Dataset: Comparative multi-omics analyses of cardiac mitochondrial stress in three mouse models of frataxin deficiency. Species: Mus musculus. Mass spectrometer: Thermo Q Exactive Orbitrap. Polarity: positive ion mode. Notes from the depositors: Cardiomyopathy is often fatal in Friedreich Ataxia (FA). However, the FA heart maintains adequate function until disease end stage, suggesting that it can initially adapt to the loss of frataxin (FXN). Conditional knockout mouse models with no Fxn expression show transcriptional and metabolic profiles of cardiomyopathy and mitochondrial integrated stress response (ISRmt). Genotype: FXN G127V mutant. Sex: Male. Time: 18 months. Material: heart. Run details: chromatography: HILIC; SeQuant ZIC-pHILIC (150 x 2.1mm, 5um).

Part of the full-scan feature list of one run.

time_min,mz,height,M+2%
2.75,330.212,5.7e4,-
2.75,141.102,4.6e4,-
2.77,178.090,4.0e4,-
2.77,388.306,3.5e4,-
2.77,182.093,2.7e4,-
2.80,172.097,1.2e5,-
2.80,232.044,3.8e4,-
2.82,244.035,7.0e4,-
2.82,384.274,5.3e4,-
2.82,203.008,4.2e4,-
2.82,216.123,4.0e4,-
2.82,254.115,3.9e4,-
2.82,262.111,3.1e4,-
2.82,170.118,2.3e4,-
2.82,250.165,2.3e4,-
2.84,169.076,2.1e5,-
2.84,176.128,1.1e5,-
2.84,314.232,8.7e4,-
2.84,317.189,5.4e4,-
2.84,122.547,4.1e4,-
2.84,255.065,4.1e4,-
2.84,123.941,3.2e4,-
2.84,183.149,2.8e4,-
2.86,238.111,1.5e5,-
2.86,114.062,4.2e4,-
2.86,147.092,2.3e4,-
2.89,291.141,9.0e4,-
2.89,269.159,5.8e4,-
2.89,302.233,5.2e4,-
2.89,227.175,3.9e4,-
2.89,314.218,2.7e4,-
2.89,266.196,2.6e4,-
2.89,182.129,2.6e4,-
2.89,188.128,2.3e4,-
2.91,218.102,1.1e5,-
2.91,286.186,3.8e4,-
2.91,200.092,3.4e4,-
2.91,210.113,3.0e4,-
2.91,232.191,3.0e4,-
2.91,148.087,2.5e4,-
